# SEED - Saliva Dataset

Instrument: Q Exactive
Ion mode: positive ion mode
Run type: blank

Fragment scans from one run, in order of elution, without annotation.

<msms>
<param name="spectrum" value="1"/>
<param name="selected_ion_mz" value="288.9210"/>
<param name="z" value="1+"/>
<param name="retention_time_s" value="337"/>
<mzs>90.9766 242.9060 220.9356 97.9070 271.1664 120.1260 116.9812 89.0600</mzs>
<intensities>100 27 26 8 8 7 7 6</intensities>
</msms>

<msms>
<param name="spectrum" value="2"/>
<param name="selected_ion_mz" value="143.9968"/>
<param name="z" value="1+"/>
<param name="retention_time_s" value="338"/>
<mzs>79.0181 88.0233 121.9662 84.9598 70.0129 56.9653 122.0193 62.9295 102.9703 97.0285 81.0144 103.9555 120.9810 90.0196</mzs>
<intensities>100 66 32 16 14 13 9 5 5 3 3 3 3 2</intensities>
</msms>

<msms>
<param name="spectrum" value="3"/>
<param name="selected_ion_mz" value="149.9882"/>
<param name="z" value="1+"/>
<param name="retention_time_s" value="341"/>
<mzs>87.0042 105.0336 122.0192 113.9636 126.9722 67.9352 131.9742 128.0195 144.9826 96.0094 100.0244 106.0372 140.0299 79.0182</mzs>
<intensities>100 78 38 33 29 28 26 20 18 15 15 14 14 7</intensities>
</msms>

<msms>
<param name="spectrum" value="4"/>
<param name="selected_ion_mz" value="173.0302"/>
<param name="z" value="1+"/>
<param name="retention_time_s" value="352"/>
<mzs>150.0143 122.0193 149.9404 132.0036 99.0034 148.9772 90.9033 131.9298 130.9667</mzs>
<intensities>100 62 22 18 11 9 7 6 2</intensities>
</msms>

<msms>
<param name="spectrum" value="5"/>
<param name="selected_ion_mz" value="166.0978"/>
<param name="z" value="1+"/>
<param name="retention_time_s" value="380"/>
<mzs>84.9598 102.9703 120.9809 143.9970 125.9863 124.0869 142.9669</mzs>
<intensities>100 26 13 7 3 3 3</intensities>
</msms>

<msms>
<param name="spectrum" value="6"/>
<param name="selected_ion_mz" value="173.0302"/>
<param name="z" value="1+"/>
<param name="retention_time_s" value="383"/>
<mzs>150.0143 122.0193 149.9406 132.0035 99.0032 90.9033 148.9771 131.9297 167.9502</mzs>
<intensities>100 61 21 19 12 9 7 6 2</intensities>
</msms>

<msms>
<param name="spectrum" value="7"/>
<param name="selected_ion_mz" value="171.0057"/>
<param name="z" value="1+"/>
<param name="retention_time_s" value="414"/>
<mzs>150.0143 122.0193 149.9403 132.0041 90.9033 131.9302 148.9770 99.0033 88.0398 155.9748 89.0712 109.1417</mzs>
<intensities>100 59 32 18 12 11 10 9 3 3 3 2</intensities>
</msms>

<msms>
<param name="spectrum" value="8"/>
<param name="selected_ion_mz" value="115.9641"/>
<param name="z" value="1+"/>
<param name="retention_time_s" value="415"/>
<mzs>72.0282 74.9378 81.0333 71.0294 73.0763 92.9483 60.0448 59.0608 80.0347 56.9652 56.0499 92.9990 83.0383 74.0605</mzs>
<intensities>100 51 33 31 28 21 17 10 10 9 9 9 9 8</intensities>
</msms>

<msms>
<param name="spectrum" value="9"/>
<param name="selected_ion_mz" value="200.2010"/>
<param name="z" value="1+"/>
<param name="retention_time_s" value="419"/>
<mzs>131.9743 128.9508 149.9850 146.9615 117.9597 177.9798 159.9694 200.2007 115.9794 135.9700 155.9751 133.9899 158.9613 74.0966</mzs>
<intensities>100 61 57 43 40 37 35 27 27 21 17 15 15 15</intensities>
</msms>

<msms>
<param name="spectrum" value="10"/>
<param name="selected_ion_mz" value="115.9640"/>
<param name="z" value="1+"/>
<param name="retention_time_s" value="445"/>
<mzs>72.0282 74.9378 73.0763 71.0294 81.0333 59.0608 92.9481 60.0449 56.0500 115.9641 83.0376 113.9634 70.0654 74.0603</mzs>
<intensities>100 64 48 35 34 34 32 29 27 24 11 10 10 9</intensities>
</msms>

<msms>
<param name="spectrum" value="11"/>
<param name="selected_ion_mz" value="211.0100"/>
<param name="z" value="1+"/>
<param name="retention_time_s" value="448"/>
<mzs>149.0596 119.9571 105.0337 137.9675 153.9596 187.9936 136.0749</mzs>
<intensities>100 55 45 35 11 8 7</intensities>
</msms>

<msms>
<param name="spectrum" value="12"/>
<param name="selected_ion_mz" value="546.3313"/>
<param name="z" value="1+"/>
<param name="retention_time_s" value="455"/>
<mzs>375.1724 59.0608 431.2332 319.1099 263.0457 57.0704 487.2947 145.8279 307.0829 96.9332</mzs>
<intensities>100 69 32 26 16 16 15 4 4 4</intensities>
</msms>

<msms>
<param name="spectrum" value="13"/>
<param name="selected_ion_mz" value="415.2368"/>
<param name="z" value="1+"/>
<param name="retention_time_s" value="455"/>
<mzs>313.2046 331.2153 295.1927 369.2326 415.2361 332.2183 336.2211 314.2077 149.0122 131.0010 285.8220 353.3590 396.2275 169.9477</mzs>
<intensities>100 54 20 11 9 4 4 3 3 3 3 3 3 2</intensities>
</msms>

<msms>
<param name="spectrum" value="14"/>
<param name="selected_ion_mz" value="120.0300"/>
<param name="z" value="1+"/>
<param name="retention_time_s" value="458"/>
<mzs>60.0449 113.9640 102.0913 88.0044 97.0095 91.0544 72.9376 88.0230 117.9593 99.8546 73.8844</mzs>
<intensities>100 94 84 43 33 24 24 23 19 18 17</intensities>
</msms>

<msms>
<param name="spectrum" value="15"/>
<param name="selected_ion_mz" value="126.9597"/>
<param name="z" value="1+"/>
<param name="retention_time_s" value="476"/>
<mzs>84.9599 59.0608 85.0762 67.9352 102.9704 69.0338 109.0286 84.0098 120.9811 81.0336 86.0602 56.9653 109.0762 102.9564</mzs>
<intensities>100 51 47 28 23 18 16 10 10 8 8 7 7 6</intensities>
</msms>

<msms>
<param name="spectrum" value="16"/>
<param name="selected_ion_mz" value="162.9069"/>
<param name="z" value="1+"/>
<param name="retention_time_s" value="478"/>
<mzs>105.0335 121.9567 122.0714 112.9672</mzs>
<intensities>100 3 3 2</intensities>
</msms>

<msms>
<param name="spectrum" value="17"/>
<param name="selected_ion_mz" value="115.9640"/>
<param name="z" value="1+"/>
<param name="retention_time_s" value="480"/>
<mzs>73.0764 74.9379 72.0283 59.0609 60.0449 56.0500 92.9481 74.0604 81.0332 80.0346 70.0655 58.0656 115.9636 71.0293</mzs>
<intensities>100 91 77 64 50 48 43 27 16 13 10 10 10 9</intensities>
</msms>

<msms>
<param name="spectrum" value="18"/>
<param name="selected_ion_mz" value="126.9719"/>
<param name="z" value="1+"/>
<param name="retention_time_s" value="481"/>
<mzs>84.9599 85.0761 59.0609 102.9702 67.9353 69.0339 109.0285 84.0099 102.9561 120.9809 85.0398 58.0656 103.9560 104.9516</mzs>
<intensities>100 53 41 24 20 19 18 17 17 15 9 8 8 7</intensities>
</msms>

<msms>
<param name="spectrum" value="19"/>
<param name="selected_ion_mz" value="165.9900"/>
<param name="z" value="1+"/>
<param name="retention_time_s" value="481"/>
<mzs>84.9599 124.0870 102.9703 125.0822 83.0606 142.9669 120.9808 148.0868 115.9642 143.9969 133.9746 107.0604 116.9721 59.0608</mzs>
<intensities>100 55 26 20 14 13 12 11 11 8 7 7 6 5</intensities>
</msms>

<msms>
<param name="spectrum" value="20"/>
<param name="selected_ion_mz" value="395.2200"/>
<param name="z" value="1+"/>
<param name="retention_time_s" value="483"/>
<mzs>331.1778 174.9902 189.0056 349.1887 173.0111 177.0059 313.1669 158.9955 367.1993 187.0264 116.9718 191.0210 203.0214 209.0841</mzs>
<intensities>100 76 74 67 55 48 35 27 26 25 24 23 23 21</intensities>
</msms>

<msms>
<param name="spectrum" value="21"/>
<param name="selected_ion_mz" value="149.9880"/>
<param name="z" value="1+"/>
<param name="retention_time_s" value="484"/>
<mzs>126.9721 67.9352 144.9827 105.0338 140.9511 87.0039 109.0761 110.0841 98.0139 146.9747 133.0760 113.9641 96.0093 128.9520</mzs>
<intensities>100 94 58 54 53 49 36 30 30 23 17 16 15 15</intensities>
</msms>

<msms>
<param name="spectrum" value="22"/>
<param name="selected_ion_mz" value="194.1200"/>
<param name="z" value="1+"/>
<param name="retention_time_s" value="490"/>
<mzs>194.1174 135.0441 58.0656 89.0596 112.9666 155.9746 125.9638 107.0486 149.0592 133.0861 130.9776 136.0479 68.9429 152.0822</mzs>
<intensities>100 64 16 11 6 5 5 2 2 2 2 2 2 2</intensities>
</msms>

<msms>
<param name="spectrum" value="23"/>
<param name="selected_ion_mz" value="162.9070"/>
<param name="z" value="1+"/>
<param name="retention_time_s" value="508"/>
<mzs>105.0335 122.0713 113.9635 142.8719 117.9797 140.0809 136.0871 60.0448 121.0775 50.0281</mzs>
<intensities>100 13 4 3 3 3 3 3 3 3</intensities>
</msms>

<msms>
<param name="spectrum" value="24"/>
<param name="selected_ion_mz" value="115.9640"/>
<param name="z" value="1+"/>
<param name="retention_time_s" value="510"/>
<mzs>73.0763 59.0608 60.0449 56.0500 74.9379 74.0604 70.0656 58.0657 92.9481 74.0970 85.0399 76.0394 72.0280 67.9353</mzs>
<intensities>100 56 53 50 23 21 16 10 8 6 6 6 5 5</intensities>
</msms>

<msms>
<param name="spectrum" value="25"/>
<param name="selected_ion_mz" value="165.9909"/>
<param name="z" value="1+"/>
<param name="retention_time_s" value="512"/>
<mzs>124.0870 125.0821 84.9598 83.0605 148.0871 142.9672 115.9642 125.0711 107.0605 102.9704 116.9718 59.0607 149.0821 133.9745</mzs>
<intensities>100 33 29 24 20 13 12 8 7 7 6 5 5 5</intensities>
</msms>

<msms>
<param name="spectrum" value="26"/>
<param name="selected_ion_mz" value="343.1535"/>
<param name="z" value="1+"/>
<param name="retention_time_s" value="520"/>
<mzs>163.0754 105.0335 162.9069 80.9480 164.0795 297.8902 259.1537 139.0029 102.9937 106.0368 118.0947 68.9837 66.9208</mzs>
<intensities>100 49 20 8 5 5 4 4 4 4 4 3 3</intensities>
</msms>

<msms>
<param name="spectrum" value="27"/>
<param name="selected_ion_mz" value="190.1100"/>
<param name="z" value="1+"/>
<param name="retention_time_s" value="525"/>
<mzs>190.1124 123.9727 121.9662 126.9725 148.0871 149.0822 122.9644 172.0872 140.9514 138.9590 149.0237 144.9828 150.1034 173.0823</mzs>
<intensities>100 53 49 49 45 38 38 23 15 14 14 13 12 12</intensities>
</msms>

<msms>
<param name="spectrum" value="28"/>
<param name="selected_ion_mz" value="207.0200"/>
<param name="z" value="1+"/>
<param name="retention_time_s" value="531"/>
<mzs>115.9641 133.9747 184.0016 165.1133 156.9908 165.9913 124.0871 116.9717 148.0869 166.0983</mzs>
<intensities>100 44 15 13 7 7 5 5 4 3</intensities>
</msms>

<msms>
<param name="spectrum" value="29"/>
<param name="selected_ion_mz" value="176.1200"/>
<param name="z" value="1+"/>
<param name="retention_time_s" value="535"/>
<mzs>176.1181 153.9371 135.9267 135.0916 171.9472 148.0871 94.8996 159.0671 160.0867 134.0713 116.9721 135.0658 131.0188 149.1061</mzs>
<intensities>100 73 19 13 5 5 4 4 4 4 4 3 3 3</intensities>
</msms>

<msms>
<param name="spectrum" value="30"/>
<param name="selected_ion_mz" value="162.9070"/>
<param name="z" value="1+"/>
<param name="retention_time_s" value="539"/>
<mzs>105.0336 122.0715 136.0870 121.0760 123.0791 162.9071 122.0837 113.9636 122.0967 140.0816 135.0917 95.0600 116.9720 146.0703</mzs>
<intensities>100 32 16 9 8 6 6 5 5 5 5 5 5 4</intensities>
</msms>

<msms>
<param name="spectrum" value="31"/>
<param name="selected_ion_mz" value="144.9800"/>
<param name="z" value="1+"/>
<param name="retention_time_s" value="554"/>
<mzs>121.9662 62.9295 103.9556 144.9822</mzs>
<intensities>100 18 10 5</intensities>
</msms>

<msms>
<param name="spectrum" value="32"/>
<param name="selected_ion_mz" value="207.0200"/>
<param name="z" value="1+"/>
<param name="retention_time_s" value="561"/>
<mzs>115.9641 133.9746 165.1136 148.0869 166.0975 184.0020 124.0870 190.0972 165.9910 80.9479 116.0527 149.0711 147.0913 168.0651</mzs>
<intensities>100 47 46 21 18 14 13 8 7 6 6 5 5 5</intensities>
</msms>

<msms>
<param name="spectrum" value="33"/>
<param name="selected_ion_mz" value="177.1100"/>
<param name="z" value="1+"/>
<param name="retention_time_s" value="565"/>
<mzs>88.0216 136.0868 134.0709 119.0492 150.1029 135.0789 82.0528 95.0604 137.0822 135.0915 58.0658 137.0718 137.0944 70.9188</mzs>
<intensities>100 100 48 45 34 34 32 31 27 27 25 24 24 21</intensities>
</msms>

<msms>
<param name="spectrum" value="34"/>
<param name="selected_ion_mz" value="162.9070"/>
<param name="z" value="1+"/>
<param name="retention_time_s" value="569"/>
<mzs>122.0714 54.0343 81.0448 82.0527 105.0332 123.0788 136.0870 140.0818 122.0963 107.9938</mzs>
<intensities>100 40 32 32 32 29 28 13 8 6</intensities>
</msms>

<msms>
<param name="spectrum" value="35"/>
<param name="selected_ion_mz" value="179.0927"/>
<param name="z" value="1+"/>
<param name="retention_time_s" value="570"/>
<mzs>137.0823 179.0937 95.0604 138.1026 119.0493 121.0760 138.0656 97.0760 138.0925 120.0564 137.1077 161.0829 96.0555 127.8588</mzs>
<intensities>100 28 18 15 7 7 4 4 4 4 4 4 3 3</intensities>
</msms>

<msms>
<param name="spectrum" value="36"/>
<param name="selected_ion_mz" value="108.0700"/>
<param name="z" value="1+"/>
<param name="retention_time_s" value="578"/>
<mzs>108.0683 67.0420 81.0574 68.0499 66.0342 93.0449 80.0496 67.0295 68.0463 82.0658 82.0528 61.9507</mzs>
<intensities>100 28 11 11 9 8 7 5 1 1 1 1</intensities>
</msms>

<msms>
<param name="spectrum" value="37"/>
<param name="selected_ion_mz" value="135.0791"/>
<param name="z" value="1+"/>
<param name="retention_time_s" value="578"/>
<mzs>135.0790 93.0449 95.0604 94.0527 109.0760 96.0683 108.0679 68.0498 107.0601 91.0544 54.0344 120.0556 111.0554 91.0003</mzs>
<intensities>100 81 80 59 58 43 31 15 7 5 5 5 5 5</intensities>
</msms>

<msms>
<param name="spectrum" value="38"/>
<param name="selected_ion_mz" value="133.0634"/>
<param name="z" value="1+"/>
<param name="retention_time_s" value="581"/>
<mzs>89.0020 98.0072 133.0635 117.9597 65.0264 99.0061 92.0369 64.9277 90.0010 88.0043 123.9645 93.0448 97.0096 106.0527</mzs>
<intensities>100 96 69 25 19 17 14 12 12 11 11 10 9 9</intensities>
</msms>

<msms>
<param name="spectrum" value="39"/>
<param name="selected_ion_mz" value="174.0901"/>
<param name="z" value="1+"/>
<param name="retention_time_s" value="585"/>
<mzs>174.0902 133.0635 92.0369 134.0716 65.0264 111.0553 93.0448 132.0555 91.0290 106.0525 94.0524 135.0788 107.0603 147.0798</mzs>
<intensities>100 95 72 48 31 25 23 22 21 10 9 7 6 6</intensities>
</msms>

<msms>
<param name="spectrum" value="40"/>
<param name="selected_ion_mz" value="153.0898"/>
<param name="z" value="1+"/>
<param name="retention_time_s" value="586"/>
<mzs>111.0790 112.0871 110.0713 95.0603 136.0870 83.0605 89.0019 111.0915 97.0097 98.0072 71.0606 111.0203 70.0653 88.0045</mzs>
<intensities>100 59 50 27 26 24 23 21 11 11 11 10 9 8</intensities>
</msms>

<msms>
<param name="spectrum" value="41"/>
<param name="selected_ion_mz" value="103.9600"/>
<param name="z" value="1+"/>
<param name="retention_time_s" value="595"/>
<mzs>64.0186 55.0183 62.9295 63.0109 59.0608 77.0264</mzs>
<intensities>100 48 26 20 11 6</intensities>
</msms>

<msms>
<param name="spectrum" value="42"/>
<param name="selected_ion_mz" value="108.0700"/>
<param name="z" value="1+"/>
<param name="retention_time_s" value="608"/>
<mzs>108.0683 66.0342 67.0420 68.0498 93.0448 81.0575 80.0497 67.0295 82.0528 82.0652</mzs>
<intensities>100 22 19 10 10 9 6 5 2 1</intensities>
</msms>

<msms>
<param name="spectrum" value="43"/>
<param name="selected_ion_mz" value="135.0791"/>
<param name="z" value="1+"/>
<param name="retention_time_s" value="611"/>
<mzs>135.0793 93.0448 95.0604 94.0526 96.0683 109.0761 108.0683 68.0498 54.0344 107.0605 120.0558 91.0544 67.0421 84.0322</mzs>
<intensities>100 86 81 56 49 41 36 21 14 10 10 4 4 4</intensities>
</msms>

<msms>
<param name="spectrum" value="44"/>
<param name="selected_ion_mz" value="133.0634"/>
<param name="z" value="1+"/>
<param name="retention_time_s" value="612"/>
<mzs>133.0636 65.0264 92.0370 89.0021 98.0073 93.0449 106.0525 105.0449 68.0135 107.0606 91.0291 52.0187 66.0344 117.9597</mzs>
<intensities>100 27 20 19 17 16 13 8 7 5 3 3 3 3</intensities>
</msms>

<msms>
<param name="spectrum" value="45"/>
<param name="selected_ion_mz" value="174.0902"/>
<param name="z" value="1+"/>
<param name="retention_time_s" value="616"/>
<mzs>92.0370 133.0636 174.0902 132.0556 65.0264 91.0291 134.0716 111.0554 93.0449 94.0528 106.0525 107.0603 135.0788 147.0794</mzs>
<intensities>100 94 89 41 35 31 31 18 15 11 10 4 3 3</intensities>
</msms>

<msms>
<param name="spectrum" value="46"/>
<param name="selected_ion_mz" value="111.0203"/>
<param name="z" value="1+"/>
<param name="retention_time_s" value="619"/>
<mzs>70.0655 69.0451 68.0498 88.0043 97.0096 70.0529 71.0607 83.0604 89.0020 82.0526 109.0760 94.0655 93.0447 95.0604</mzs>
<intensities>100 52 29 27 25 14 12 11 10 9 8 7 5 4</intensities>
</msms>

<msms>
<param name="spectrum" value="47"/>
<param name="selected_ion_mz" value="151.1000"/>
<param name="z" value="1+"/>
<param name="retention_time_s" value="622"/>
<mzs>109.0763 110.0714 151.0980 111.0791 107.0605 67.0294 69.0451 88.0043 122.0713 124.0866 68.0498 109.0639 83.0605 68.0330</mzs>
<intensities>100 98 83 59 48 48 43 43 37 23 20 19 19 19</intensities>
</msms>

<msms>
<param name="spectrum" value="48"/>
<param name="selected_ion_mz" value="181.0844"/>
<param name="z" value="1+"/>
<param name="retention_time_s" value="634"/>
<mzs>139.0741 116.9720 97.0637 139.9883 139.0973 140.0823 105.0342 127.9442 104.9125</mzs>
<intensities>100 81 67 44 10 10 7 6 5</intensities>
</msms>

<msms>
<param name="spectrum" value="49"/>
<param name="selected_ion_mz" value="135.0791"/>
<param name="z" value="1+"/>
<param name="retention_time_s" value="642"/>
<mzs>135.0790 93.0447 95.0604 94.0526 109.0762 96.0683 108.0684 91.0542 107.0605 68.0499 54.0343 82.0525 119.0605 67.0419</mzs>
<intensities>100 90 87 62 57 55 43 8 8 7 6 4 4 4</intensities>
</msms>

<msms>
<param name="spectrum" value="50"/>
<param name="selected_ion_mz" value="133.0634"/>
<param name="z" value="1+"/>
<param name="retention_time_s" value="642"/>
<mzs>133.0636 65.0264 92.0369 89.0020 93.0449 98.0072 106.0527 105.0450 107.0604 91.0291 117.9598 123.9641 52.0187 80.0496</mzs>
<intensities>100 28 21 19 17 16 11 5 4 3 3 3 3 3</intensities>
</msms>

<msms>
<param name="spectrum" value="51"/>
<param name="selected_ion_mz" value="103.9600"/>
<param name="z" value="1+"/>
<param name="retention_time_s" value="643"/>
<mzs>64.0186 62.9295 55.0184 59.0609 63.0108 100.8869 60.0815 60.0785 50.9219</mzs>
<intensities>100 42 42 14 9 6 6 6 6</intensities>
</msms>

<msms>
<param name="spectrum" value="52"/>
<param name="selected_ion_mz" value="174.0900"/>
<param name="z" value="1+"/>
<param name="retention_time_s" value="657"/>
<mzs>133.0636 174.0901 92.0370 132.0557 65.0264 134.0715 91.0292 111.0554 93.0448 94.0525 147.0789 106.0526 107.0605 165.0534</mzs>
<intensities>100 97 86 44 39 35 30 16 13 10 8 6 6 5</intensities>
</msms>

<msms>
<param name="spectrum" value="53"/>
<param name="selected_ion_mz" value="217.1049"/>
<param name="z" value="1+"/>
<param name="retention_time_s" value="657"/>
<mzs>217.1043 175.0977 134.0708 184.0320 187.9890 161.0826</mzs>
<intensities>100 15 14 9 7 7</intensities>
</msms>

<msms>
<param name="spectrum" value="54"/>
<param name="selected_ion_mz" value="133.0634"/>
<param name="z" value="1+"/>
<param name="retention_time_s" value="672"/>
<mzs>133.0634 65.0264 92.0369 93.0447 106.0527 89.0020 98.0070 52.0187 107.0602 105.0449 66.0341 107.0480 117.9597 91.0292</mzs>
<intensities>100 28 23 15 11 10 10 5 5 4 4 2 2 2</intensities>
</msms>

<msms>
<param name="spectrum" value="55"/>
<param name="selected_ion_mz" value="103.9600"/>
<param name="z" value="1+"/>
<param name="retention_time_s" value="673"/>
<mzs>64.0186 55.0183 63.0107 62.9294 53.9980 59.0608 81.0211 77.0259 58.0654 82.9345 55.0426 53.0028</mzs>
<intensities>100 47 44 32 8 8 7 5 4 3 3 3</intensities>
</msms>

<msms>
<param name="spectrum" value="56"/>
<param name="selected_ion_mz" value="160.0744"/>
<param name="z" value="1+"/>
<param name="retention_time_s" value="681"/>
<mzs>120.0556 80.0371 121.0636 79.0292 138.0661 93.0447 68.0497 133.0634 160.0743 134.0713 81.0447 123.0791 119.0479 82.0529</mzs>
<intensities>100 91 68 42 27 21 12 10 8 6 5 3 3 3</intensities>
</msms>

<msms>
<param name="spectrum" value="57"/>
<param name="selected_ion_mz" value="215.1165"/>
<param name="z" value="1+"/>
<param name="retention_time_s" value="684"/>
<mzs>173.0824 132.0556 174.0900 133.0643 150.1031 92.0371 175.0959 188.1057 91.0293 215.1157 200.0938 134.0719</mzs>
<intensities>100 68 61 38 18 10 7 7 6 6 6 5</intensities>
</msms>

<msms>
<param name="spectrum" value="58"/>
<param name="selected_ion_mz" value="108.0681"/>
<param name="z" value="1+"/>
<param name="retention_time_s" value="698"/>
<mzs>108.0682 66.0342 67.0420 81.0574 93.0448 68.0498 80.0496 67.0294 67.0376 82.0527 56.0500 82.0653</mzs>
<intensities>100 28 17 11 10 10 7 5 3 1 1 1</intensities>
</msms>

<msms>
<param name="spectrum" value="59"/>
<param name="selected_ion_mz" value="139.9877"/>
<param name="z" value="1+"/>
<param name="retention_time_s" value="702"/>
<mzs>98.0713 122.0712 99.0553 116.9719 99.0917 58.0292 97.0760 57.0452 112.0869 98.0964 71.0606 59.0608 95.0603 72.0447</mzs>
<intensities>100 54 32 26 18 10 9 8 7 7 7 7 6 5</intensities>
</msms>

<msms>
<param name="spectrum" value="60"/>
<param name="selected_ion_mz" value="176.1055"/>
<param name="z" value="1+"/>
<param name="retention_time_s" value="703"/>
<mzs>135.0788 134.0712 176.1051 82.0526 135.0912 95.0602 148.0866 94.0524 136.0870 136.0989 159.0916 94.0651 161.0829 137.0947</mzs>
<intensities>100 75 51 35 31 22 21 19 12 11 11 9 9 9</intensities>
</msms>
